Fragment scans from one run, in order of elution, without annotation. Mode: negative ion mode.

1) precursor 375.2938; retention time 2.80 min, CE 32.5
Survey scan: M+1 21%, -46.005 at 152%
367.5817 100
113.2934 98
334.3852 82
147.0914 81
66.2241 77
216.6882 77
274.4547 76
82.1917 74
57.2295 71
53.0405 59
52.5423 56

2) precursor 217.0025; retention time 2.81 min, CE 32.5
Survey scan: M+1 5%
59.0123 100
174.9915 42
217.0024 24
153.8541 3

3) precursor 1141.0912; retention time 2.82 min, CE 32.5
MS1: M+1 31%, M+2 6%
171.0653 100
189.0759 55
127.0751 47
143.0700 4

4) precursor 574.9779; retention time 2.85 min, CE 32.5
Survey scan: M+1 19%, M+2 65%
59.0122 100
391.7191 9
540.0745 8
216.8055 8
113.0509 7

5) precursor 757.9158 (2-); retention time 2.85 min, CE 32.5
113.0229 100
673.2335 97
290.0874 89
835.2850 64
572.1844 38
836.2795 30
280.2655 26
283.2635 25
438.1445 24
282.2533 22
757.9158 20
281.2489 19
334.1703 17
475.0247 16

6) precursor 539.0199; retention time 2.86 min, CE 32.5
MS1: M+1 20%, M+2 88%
59.0123 100
389.2557 10
458.2571 8
117.0947 5
60.9409 5
109.8507 5
74.0817 5
58.9442 4

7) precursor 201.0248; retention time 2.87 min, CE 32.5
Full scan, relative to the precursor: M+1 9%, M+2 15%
59.0123 100
201.0249 19
157.0351 6
87.0073 5
159.0141 4

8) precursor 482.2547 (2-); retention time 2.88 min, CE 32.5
78.9575 100
241.0116 78
283.2642 72
96.9680 60
303.2328 55
152.9948 26
223.0002 14
284.2678 9
204.9904 8
91.5635 7
91.5699 6
395.0102 6
339.1398 6
304.2367 5

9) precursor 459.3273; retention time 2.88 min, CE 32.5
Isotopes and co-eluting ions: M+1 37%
459.3269 100
59.0121 5
51.0373 4
51.0353 2
181.1942 2
189.9257 2
74.1028 2
76.0150 2

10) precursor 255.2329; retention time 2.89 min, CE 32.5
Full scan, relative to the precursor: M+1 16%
255.2328 100
255.2880 1

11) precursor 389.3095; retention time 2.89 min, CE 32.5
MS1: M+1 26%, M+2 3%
59.0123 100

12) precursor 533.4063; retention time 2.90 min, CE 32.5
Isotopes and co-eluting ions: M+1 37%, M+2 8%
59.0123 100
473.3854 55
219.0878 16
457.3529 12
387.2763 6
312.7842 4
335.8377 4
377.6613 4
273.1208 3
345.2101 3
215.0012 3
148.0557 3

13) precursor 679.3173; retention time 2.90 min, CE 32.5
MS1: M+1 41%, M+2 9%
59.0123 100
205.1592 43
431.1391 5

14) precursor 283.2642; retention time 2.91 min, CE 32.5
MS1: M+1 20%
283.2642 100
201.0242 1

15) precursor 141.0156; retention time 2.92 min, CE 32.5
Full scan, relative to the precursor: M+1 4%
59.0123 100

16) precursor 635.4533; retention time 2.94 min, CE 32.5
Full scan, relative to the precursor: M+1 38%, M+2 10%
59.0123 100
71.0122 5
89.0228 4
405.8831 4
101.0227 3

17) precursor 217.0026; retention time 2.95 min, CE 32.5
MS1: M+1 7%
59.0123 100
174.9913 46
217.0028 25
88.9592 3

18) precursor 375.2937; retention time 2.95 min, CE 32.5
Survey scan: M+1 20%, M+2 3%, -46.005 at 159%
353.9112 100
104.0526 95
229.7411 89
323.7720 89

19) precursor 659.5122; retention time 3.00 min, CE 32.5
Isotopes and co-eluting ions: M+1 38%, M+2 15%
78.9575 100
168.0420 81
659.5154 38
648.1976 6
302.8444 6

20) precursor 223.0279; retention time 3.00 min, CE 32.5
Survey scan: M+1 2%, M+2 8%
223.0277 100
59.0123 33
141.0152 6
74.9892 5
169.1062 5
145.8510 4

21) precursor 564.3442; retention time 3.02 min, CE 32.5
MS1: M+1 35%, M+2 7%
564.3442 100
85.0026 2
346.1796 2
83.0443 1
331.8062 1
261.3283 1
348.7693 1
381.7229 1
448.9336 1
252.2629 1
91.0932 1
66.8846 1

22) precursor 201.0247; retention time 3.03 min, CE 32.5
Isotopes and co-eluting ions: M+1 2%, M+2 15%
59.0123 100
201.0245 17
157.0345 8
87.0072 4

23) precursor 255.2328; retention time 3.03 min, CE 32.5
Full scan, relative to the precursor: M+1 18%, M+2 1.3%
255.2327 100
255.1908 1
255.2880 1

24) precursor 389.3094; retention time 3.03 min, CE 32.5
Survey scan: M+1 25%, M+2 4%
59.0123 100

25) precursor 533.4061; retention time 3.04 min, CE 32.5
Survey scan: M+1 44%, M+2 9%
59.0123 100
473.3849 49
457.3539 14
219.0873 10
387.2755 9
450.7418 4
366.4143 3
154.9989 3

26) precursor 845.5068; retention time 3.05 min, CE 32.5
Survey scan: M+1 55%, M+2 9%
61.9868 100
377.0154 4
316.8387 4
373.9566 4
93.9018 3
122.0600 3
105.8954 3

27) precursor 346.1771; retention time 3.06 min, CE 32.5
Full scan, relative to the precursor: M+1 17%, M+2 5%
346.1764 100
160.1024 30
201.2072 28
111.8528 26
238.0849 25

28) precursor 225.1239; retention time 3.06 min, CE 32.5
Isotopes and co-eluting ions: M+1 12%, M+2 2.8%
225.1240 100
182.1183 31
101.8864 3

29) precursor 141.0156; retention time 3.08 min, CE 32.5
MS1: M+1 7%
59.0123 100

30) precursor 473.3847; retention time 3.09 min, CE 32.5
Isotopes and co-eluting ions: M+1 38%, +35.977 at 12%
473.3861 100
219.0873 65
387.2769 42
457.3529 36
59.0123 21

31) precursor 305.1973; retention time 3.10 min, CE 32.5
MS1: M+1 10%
219.0874 100
305.1970 81
289.1669 49
59.0121 21
141.0157 19
180.0137 6
66.9470 6

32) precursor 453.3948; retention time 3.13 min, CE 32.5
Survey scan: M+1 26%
83.0487 100
81.0327 11
453.3937 10
111.0801 10
121.9414 8
272.1372 8
175.7854 7
299.0206 7
293.1611 7
306.7611 7
118.8703 7
185.2205 7

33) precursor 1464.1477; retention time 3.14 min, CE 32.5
687.5446 100
168.0420 38

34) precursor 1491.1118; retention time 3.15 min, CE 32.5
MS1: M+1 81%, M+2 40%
283.2641 100
701.5131 55
152.9947 37
419.2567 37
281.2487 36
437.2671 13
788.5464 11
687.5467 9
417.2415 9
168.0420 8
713.5590 5
688.5483 4
714.5643 3

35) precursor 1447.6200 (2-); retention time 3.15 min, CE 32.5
687.5441 100
283.2639 53
701.5114 45
688.5502 32
281.2490 32
419.2568 17
616.4700 17
702.5147 13
802.5550 9
284.2685 7
630.4821 5
1531.6201 5
1344.7435 4
514.9595 4

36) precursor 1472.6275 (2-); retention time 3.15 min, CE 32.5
687.5465 100
283.2643 54
688.5494 46
751.5286 22
419.2578 21
331.2646 18
616.4731 12
752.5289 12
284.2680 11
753.5264 10
1315.3732 10
381.3623 8
461.3214 7
738.4565 7

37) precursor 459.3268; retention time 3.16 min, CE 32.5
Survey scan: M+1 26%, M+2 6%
459.3271 100
51.0375 5
163.1120 2
51.0353 2
149.9391 2
100.8696 2
235.0425 2
307.9928 2
89.9821 2

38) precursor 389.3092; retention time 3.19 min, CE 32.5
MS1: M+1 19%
59.0123 100
91.5668 8

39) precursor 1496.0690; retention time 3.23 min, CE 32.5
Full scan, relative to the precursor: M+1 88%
303.2327 100
255.2326 59
738.5092 21
279.2323 15
452.2780 9
259.2435 6
281.2489 6
140.0103 5
196.0370 5
714.5092 3

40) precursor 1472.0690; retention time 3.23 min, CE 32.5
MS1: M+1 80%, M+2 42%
279.2328 100
255.2328 37
714.5087 17
303.2325 9
281.2487 9
452.2784 5
140.0104 4
196.0372 3

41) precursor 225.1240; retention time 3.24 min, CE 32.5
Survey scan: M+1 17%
225.1240 100
182.1178 31

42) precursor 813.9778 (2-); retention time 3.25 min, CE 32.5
290.0882 100
835.2875 68
673.2296 67
113.0230 42
438.1464 25
813.9748 18
392.3906 17
648.6327 16
836.2937 15
161.0443 15
305.2483 13
367.3553 10
283.2644 10
572.1840 9

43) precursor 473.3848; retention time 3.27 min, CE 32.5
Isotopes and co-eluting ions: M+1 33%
473.3851 100
219.0875 58
457.3546 41
387.2756 30
296.7905 8
305.6788 6
461.0067 6
61.0249 5
60.0578 5

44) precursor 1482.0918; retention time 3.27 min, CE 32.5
303.2330 100
722.5148 22
436.2834 16
259.2429 8
418.2725 6
196.0373 5
140.0108 4
239.2377 4

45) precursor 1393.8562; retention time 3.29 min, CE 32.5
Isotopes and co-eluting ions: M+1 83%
113.0232 100
1333.8311 80
161.0445 80
101.0228 64
1130.7540 42
143.0338 37
220.0815 28
221.0678 24
1363.9215 24
100.0387 22
1164.6598 20
806.6465 19
626.4699 19
858.9412 19

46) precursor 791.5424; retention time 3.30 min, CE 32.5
78.9575 100
168.0421 73
283.2670 45
717.5912 44
284.2712 29
327.2329 28
328.2351 22
140.0104 17
281.2487 15
330.2525 13
329.2478 13
59.0122 11
196.0368 10
284.2417 8

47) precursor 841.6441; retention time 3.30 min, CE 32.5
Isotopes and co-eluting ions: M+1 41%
78.9574 100
168.0421 81
767.6097 48
122.9831 8
644.6566 7
304.2359 7
462.9753 6
376.8029 6
197.1208 5
113.8517 5

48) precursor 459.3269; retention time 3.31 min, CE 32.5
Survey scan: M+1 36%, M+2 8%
459.3267 100
51.0373 5
388.7332 3
340.8753 3
354.8716 3
129.1432 3
111.0868 3
51.0352 2

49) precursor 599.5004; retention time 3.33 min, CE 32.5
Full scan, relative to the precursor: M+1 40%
61.9868 100

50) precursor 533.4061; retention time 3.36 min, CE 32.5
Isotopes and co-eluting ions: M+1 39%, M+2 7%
59.0123 100
473.3851 47
219.0874 13
457.3534 11
387.2747 6

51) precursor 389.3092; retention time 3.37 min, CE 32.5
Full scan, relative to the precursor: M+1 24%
59.0123 100

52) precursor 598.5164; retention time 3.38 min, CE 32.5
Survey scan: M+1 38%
61.9868 100
59.0123 10
538.5214 4
280.2647 3

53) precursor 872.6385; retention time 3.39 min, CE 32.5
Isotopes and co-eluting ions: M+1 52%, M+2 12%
78.9574 100
307.2645 78
168.0421 76
798.6547 46
281.2492 37
283.2641 33
279.2325 31
61.9868 22
335.2956 17
255.2333 13
309.2798 12
311.2957 12
169.0459 11
797.6486 9

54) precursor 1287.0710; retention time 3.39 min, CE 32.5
303.2328 100
750.5436 22
464.3145 19
259.2418 13
625.7578 9
536.1161 7
148.8838 7

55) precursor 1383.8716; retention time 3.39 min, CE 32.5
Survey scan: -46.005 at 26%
113.0230 100
1323.8508 71
161.0444 43
101.0228 35
1120.7739 28
100.0389 22
221.0667 21
143.0339 17
220.0821 17
119.0334 16
796.6692 12
179.0551 9
125.0230 9
412.1215 7

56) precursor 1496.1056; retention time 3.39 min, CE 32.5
281.2485 100
303.2327 78
283.2640 39
282.2513 35
304.2361 20
744.5537 15
464.3163 14
745.5577 12
751.5469 10
140.0103 10
750.5455 10
284.2657 8
480.3103 6
738.0242 6

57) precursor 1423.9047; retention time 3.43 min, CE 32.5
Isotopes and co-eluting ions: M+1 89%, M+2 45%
113.0230 100
1363.8821 79
161.0439 58
101.0227 46
331.2641 35
836.7031 29
100.0392 22
1160.7913 21
998.7521 16
220.0817 15
738.1501 14
332.2698 14
158.1219 14
528.8728 13

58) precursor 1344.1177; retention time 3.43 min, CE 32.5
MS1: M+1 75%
331.2642 100
778.5817 19
303.2334 7
140.0105 6
1266.7368 5
328.9677 5
361.9292 4
460.4462 4
446.3033 4

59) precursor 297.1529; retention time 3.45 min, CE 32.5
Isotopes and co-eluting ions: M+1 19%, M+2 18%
297.1528 100
183.0116 12

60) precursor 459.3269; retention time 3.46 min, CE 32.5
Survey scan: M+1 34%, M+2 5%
459.3269 100
51.0374 5
350.8033 3
181.0551 3
276.7237 3
208.1658 2
128.1328 2
59.0122 2

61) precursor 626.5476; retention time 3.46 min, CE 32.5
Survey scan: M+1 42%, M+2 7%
61.9868 100
59.0123 16
308.2961 8
566.5532 7

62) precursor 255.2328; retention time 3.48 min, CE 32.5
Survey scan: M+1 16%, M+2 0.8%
255.2327 100
255.2879 1
255.1900 1

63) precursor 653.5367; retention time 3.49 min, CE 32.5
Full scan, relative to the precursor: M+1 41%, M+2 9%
59.0123 100
593.5705 4

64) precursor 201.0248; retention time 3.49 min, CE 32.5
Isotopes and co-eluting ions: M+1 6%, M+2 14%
59.0123 100
201.0250 18
87.0073 9
157.0347 5
113.0590 3

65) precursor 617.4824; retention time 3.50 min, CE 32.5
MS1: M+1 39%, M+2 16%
601.4493 100
531.3733 80
363.1851 75
127.0990 7
71.9005 7

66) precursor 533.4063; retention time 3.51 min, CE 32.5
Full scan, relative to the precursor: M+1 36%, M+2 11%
59.0123 100
473.3845 54
219.0865 15
457.3526 13
387.2768 6
211.2205 4
209.8580 4
348.3242 3
103.1303 3
239.0638 3
93.0157 3
65.9548 3
209.2525 3

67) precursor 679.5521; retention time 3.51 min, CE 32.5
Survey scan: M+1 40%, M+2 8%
59.0123 100
619.5860 5

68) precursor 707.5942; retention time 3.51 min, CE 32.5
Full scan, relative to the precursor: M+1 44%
61.9868 100
59.0123 22
647.6130 10
391.3763 6
390.3697 5

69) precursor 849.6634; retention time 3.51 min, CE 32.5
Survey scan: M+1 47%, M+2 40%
78.9575 100
168.0421 95
799.6697 70
255.2328 4
799.8151 4

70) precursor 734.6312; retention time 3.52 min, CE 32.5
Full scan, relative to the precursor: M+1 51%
89.0229 100

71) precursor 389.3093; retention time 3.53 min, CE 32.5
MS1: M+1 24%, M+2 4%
59.0123 100

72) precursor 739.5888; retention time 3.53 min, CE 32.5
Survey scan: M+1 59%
59.0123 100

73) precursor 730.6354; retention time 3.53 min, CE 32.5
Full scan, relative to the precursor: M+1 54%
59.0123 100
670.6143 54
414.3740 41
416.3902 40
235.2060 21
83.0235 21
78.9574 15
255.2323 12
263.2369 12
237.2211 12
281.2473 10
640.6016 10
390.3757 9
391.3577 8

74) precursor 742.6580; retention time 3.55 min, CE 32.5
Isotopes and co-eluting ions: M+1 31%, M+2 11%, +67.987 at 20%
281.2488 100
121.0280 98
682.6310 88
59.0122 61
422.3986 42
367.3591 37
366.3736 34
279.2343 31
408.3866 30
78.9575 28
71.0120 27
207.1027 20
66.9167 17
65.9412 16

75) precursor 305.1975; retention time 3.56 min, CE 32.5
219.0874 100
305.1978 80
289.1662 53
59.0123 23
141.0157 16
160.1215 6

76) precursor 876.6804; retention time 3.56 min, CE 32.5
78.9575 100
168.0421 76
802.6855 57
61.9868 48
801.6803 11
255.2328 10
169.0459 8
170.0468 4
122.9839 4
80.9616 3

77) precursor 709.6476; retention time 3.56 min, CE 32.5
61.9868 100
59.0123 8
649.6265 4

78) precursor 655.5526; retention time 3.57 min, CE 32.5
59.0123 100
61.9867 9
271.1411 5
350.2844 3
96.1182 3

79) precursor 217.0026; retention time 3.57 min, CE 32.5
59.0123 100
174.9913 45
217.0029 34
132.9807 5

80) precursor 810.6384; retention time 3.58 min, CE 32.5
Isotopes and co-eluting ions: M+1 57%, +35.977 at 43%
281.2485 100
283.2639 18
279.2346 15
152.9949 14
363.3278 11
78.9575 11
743.7957 6
121.0253 5
140.0105 5
138.8833 5
527.3902 5
272.7175 5
116.9195 4
59.0127 4

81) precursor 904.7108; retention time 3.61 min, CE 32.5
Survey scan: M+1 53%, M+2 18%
255.2328 100
78.9575 77
168.0422 61
830.7131 49
367.3571 13
829.7081 9
169.0457 6
827.7067 6
648.6320 5
170.0468 5
89.0226 4
100.9821 4
80.9616 4
392.3950 4

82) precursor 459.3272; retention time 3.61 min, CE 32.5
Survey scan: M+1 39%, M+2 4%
459.3271 100
51.0372 3
272.0837 3
57.0380 2

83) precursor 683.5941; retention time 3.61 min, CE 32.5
59.0123 100
61.9868 31
623.6201 11
365.3627 10
364.3581 3

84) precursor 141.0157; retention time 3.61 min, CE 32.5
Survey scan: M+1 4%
59.0123 100

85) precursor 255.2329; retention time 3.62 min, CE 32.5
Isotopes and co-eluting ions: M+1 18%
255.2327 100
91.5678 2

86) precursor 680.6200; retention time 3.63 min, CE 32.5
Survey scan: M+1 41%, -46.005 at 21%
59.0123 100
364.3586 21
620.5984 12
321.3167 8
399.2310 5
437.6586 5
338.3423 5
61.9865 4
64.0656 4
56.9154 3

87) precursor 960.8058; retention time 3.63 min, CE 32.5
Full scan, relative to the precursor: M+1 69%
311.1689 100
281.2485 4

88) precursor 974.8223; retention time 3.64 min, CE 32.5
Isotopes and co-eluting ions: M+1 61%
325.1842 100
311.1696 8

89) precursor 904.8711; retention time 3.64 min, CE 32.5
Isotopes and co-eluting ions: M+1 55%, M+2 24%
255.2328 100
78.9574 36
168.0417 21
830.7134 18
367.3599 7
804.7065 5
89.0229 4
682.1207 4
502.1837 4
141.8755 4
108.1268 4
326.0704 4

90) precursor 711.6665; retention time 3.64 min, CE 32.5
61.9868 100
59.0123 24
651.6493 16
393.3933 11
392.3899 7

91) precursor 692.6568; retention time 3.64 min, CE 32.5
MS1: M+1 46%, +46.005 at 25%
59.0123 100

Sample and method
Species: Homo sapiens
Acquired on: Thermo Q Exactive Orbitrap
Material: whole blood
Extract: methanol
Method: reversed-phase C18, negative mode
Clinical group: healthy control
Sample: disease state: Healthy control; sample source: Whole blood
Project: Untargeted lipidomics characterization of blood samples from patients with maple syrup urine disease (MSUD) in comparison to healthy controls
Accession: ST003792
